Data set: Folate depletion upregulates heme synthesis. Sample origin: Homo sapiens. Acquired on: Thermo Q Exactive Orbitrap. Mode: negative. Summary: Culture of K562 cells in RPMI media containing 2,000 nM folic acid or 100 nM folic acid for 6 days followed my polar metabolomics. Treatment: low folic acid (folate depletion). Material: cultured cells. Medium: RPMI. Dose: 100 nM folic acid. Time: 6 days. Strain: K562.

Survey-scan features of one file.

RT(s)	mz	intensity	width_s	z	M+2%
288	210.052	9.7e4	15	-	-
288	317.062	8.1e4	13	-	-
288	168.054	8.1e4	11	-	-
288	264.072	7.8e4	13	-	-
289	277.020	7.8e5	16	-	-
290	220.046	7.4e5	21	-	-
290	351.057	5.2e5	21	1	-
290	429.079	4.7e5	17	1	-
290	147.045	4.0e5	15	-	-
290	289.056	3.8e5	37	1	-
290	305.051	3.5e5	32	1	-
290	98.001	2.6e5	22	-	-
290	277.056	2.5e5	45	1	26
290	273.072	2.0e5	21	-	-
290	257.041	2.0e5	32	-	-
290	196.025	1.8e5	32	-	-
290	268.046	1.7e5	20	-	-
290	127.040	1.5e5	17	-	-
290	214.027	1.4e5	15	-	-
290	273.061	1.3e5	22	-	-
290	227.031	1.2e5	22	-	-
290	135.020	1.1e5	13	-	-
290	83.014	1.0e5	19	-	-
290	492.099	8.8e4	13	-	-
290	241.046	8.4e4	16	-	-
290	281.077	8.3e4	13	-	-
290	211.072	8.2e4	17	-	-
290	285.109	8.0e4	13	-	-
290	136.040	7.8e4	17	-	-
290	261.061	7.7e4	22	-	-
291	283.057	1.7e5	19	-	-
291	269.077	1.3e5	22	-	-
291	327.083	1.2e5	24	-	-
292	212.056	6.5e5	19	1	-
292	181.050	6.5e5	19	-	-
292	203.019	1.8e5	30	-	-
292	411.066	1.6e5	21	1	-
292	249.025	1.5e5	18	-	-
292	96.977	1.4e5	87	-	-
292	115.040	1.4e5	52	-	-
292	173.095	1.1e5	11	-	-
292	320.062	1.0e5	45	-	-
292	171.103	1.0e5	54	-	-
292	124.040	8.3e4	50	-	-
292	135.971	7.9e4	37	-	-
293	230.067	3.6e5	25	-	-
293	229.046	3.4e5	21	-	-
294	125.035	2.6e5	45	-	-
294	344.062	1.4e5	39	-	-
294	287.052	1.1e5	27	-	-
294	197.057	1.0e5	24	-	-
294	266.029	9.4e4	35	-	-
294	154.087	9.2e4	80	-	-
294	199.036	7.7e4	30	-	-
294	221.055	7.5e4	9	-	-
297	291.036	3.0e5	35	1	-
297	112.988	2.7e5	19	-	-
297	299.088	1.3e5	33	-	-
297	129.092	1.1e5	119	-	-
297	310.080	1.1e5	12	-	-
297	194.046	9.6e4	19	-	-
297	329.051	8.6e4	29	-	-
298	311.088	3.8e5	18	1	-
299	182.009	4.4e5	19	-	-
299	193.014	3.2e5	28	-	-
299	201.040	1.9e5	24	-	-
299	172.958	1.8e5	15	-	-
299	230.038	1.8e5	27	-	-
299	249.061	1.7e5	25	-	-
299	242.030	1.5e5	33	-	-
299	170.017	1.3e5	28	-	-
299	341.099	1.3e5	24	-	-
299	328.067	1.2e5	38	-	-
299	276.044	1.2e5	23	-	-
299	318.047	1.2e5	26	-	-
299	197.020	1.2e5	24	-	-
299	113.996	9.8e4	15	-	-
299	399.057	9.0e4	46	-	-
299	170.009	8.8e4	39	-	-
301	228.051	6.9e5	39	-	-
301	334.078	5.6e5	30	1	-
301	116.035	3.5e5	37	-	-
301	385.041	3.3e5	26	1	-
301	109.029	2.8e5	22	-	-
301	302.051	2.0e5	33	-	-
301	322.078	1.8e5	35	-	-
301	328.038	1.6e5	4	-	-
301	341.069	1.3e5	22	-	-
301	183.030	1.2e5	52	-	-
301	377.036	9.6e4	18	-	-
301	367.031	8.4e4	25	-	-
301	229.083	7.8e4	15	-	-
301	389.072	7.7e4	23	-	-
303	210.002	3.8e5	26	-	-
303	212.033	3.0e5	26	-	-
303	213.051	2.0e5	20	-	-
303	319.078	1.8e5	23	-	-
303	112.040	1.3e5	48	-	-
303	257.030	9.9e4	37	-	-
303	238.035	8.2e4	41	-	-
305	140.035	6.9e5	28	-	-
305	288.072	6.7e5	37	-	-
305	137.024	6.2e5	22	-	-
305	76.970	4.4e5	80	-	-
305	177.040	3.2e5	28	-	-
305	169.025	3.1e5	22	-	-
305	86.025	2.9e5	28	-	-
305	266.043	2.5e5	34	1	-
305	317.071	2.3e5	29	-	-
305	321.046	1.9e5	23	-	-
305	224.017	1.4e5	18	-	-
305	259.093	1.1e5	33	-	-
305	427.061	1.1e5	20	1	-
305	197.009	9.8e4	52	-	-
305	445.072	9.0e4	16	-	-
305	363.068	8.2e4	22	-	-
306	311.041	3.6e5	41	-	-
306	248.041	8.6e4	24	-	-
307	179.525	4.0e5	43	2	-
307	411.078	1.7e5	29	-	-
307	195.030	1.7e5	37	-	-
307	236.077	1.2e5	24	-	-
307	231.984	9.8e4	24	-	-
307	279.014	9.6e4	26	-	-
307	166.038	7.6e4	11	-	-
310	290.051	1.7e5	35	-	-
310	141.019	1.7e5	35	-	-
310	289.075	9.8e4	24	-	-
310	95.025	7.7e4	24	-	-
311	349.041	1.8e5	25	-	-
312	293.051	7.6e5	25	1	18
312	205.035	6.1e5	26	1	-
312	265.056	1.9e5	27	-	-
312	281.030	1.2e5	30	-	-
312	231.051	1.2e5	29	-	-
312	337.066	1.1e5	30	-	-
312	262.056	8.5e4	16	1	-
314	225.040	3.5e5	33	-	-
314	331.078	2.5e5	40	-	-
314	197.045	2.2e5	28	-	-
314	160.061	1.6e5	33	-	-
314	125.024	9.9e4	28	-	-
314	153.067	9.8e4	20	-	-
314	439.099	7.9e4	22	-	-
316	373.089	2.2e5	24	1	-
316	167.035	1.1e5	35	-	-
317	375.105	2.9e5	33	1	-
317	416.055	1.3e5	73	1	-
318	230.030	4.4e5	24	1	-
318	251.060	1.6e5	30	-	-
318	420.078	7.9e4	29	-	-
318	414.068	7.9e4	37	-	-
318	178.015	7.8e4	17	-	-
318	163.015	7.7e4	20	-	-
320	246.062	4.8e5	21	1	-
320	245.078	3.2e5	17	-	-
320	171.041	2.2e5	20	-	-
320	254.078	1.6e5	69	-	-
320	200.056	1.0e5	35	-	-
320	100.988	1.0e5	26	-	-
322	478.084	3.2e5	12	1	-
323	243.062	2.1e5	24	-	-
323	165.040	1.8e5	89	-	-
323	193.025	1.1e5	26	-	-
323	196.061	8.5e4	41	-	-
323	116.959	7.9e4	87	-	-
325	373.041	4.9e5	31	1	-
325	109.041	3.3e5	15	-	-
325	127.051	3.3e5	17	-	-
325	154.051	1.7e5	39	-	-
325	130.091	1.2e5	15	-	-
325	418.111	1.1e5	6	-	-
325	146.046	1.1e5	65	-	-
325	401.083	1.0e5	19	-	-
325	251.003	9.9e4	10	-	-
325	424.579	8.9e4	17	2	-
325	303.053	8.9e4	12	-	-
325	399.030	7.7e4	26	-	-
327	88.004	7.9e5	28	-	-
327	144.030	4.6e5	41	-	-
327	200.030	4.2e5	13	-	-
327	91.022	2.1e5	78	-	-
327	406.080	1.7e5	12	1	-
327	348.057	1.3e5	14	-	-
327	131.084	1.0e5	11	-	-
327	199.943	1.0e5	11	-	-
327	248.973	1.0e5	64	-	-
327	169.062	9.5e4	50	-	-
327	122.967	8.6e4	48	-	-
327	157.062	7.9e4	22	-	-
329	128.035	7.6e5	17	-	-
329	134.046	2.4e5	48	-	-
329	255.062	2.0e5	25	-	-
329	90.028	1.7e5	37	-	-
329	217.046	9.8e4	33	-	-
329	288.036	7.7e4	37	-	-
331	563.089	1.8e5	42	-	-
331	176.020	1.3e5	26	-	-
331	189.976	1.1e5	43	-	-
331	419.094	8.5e4	29	-	-
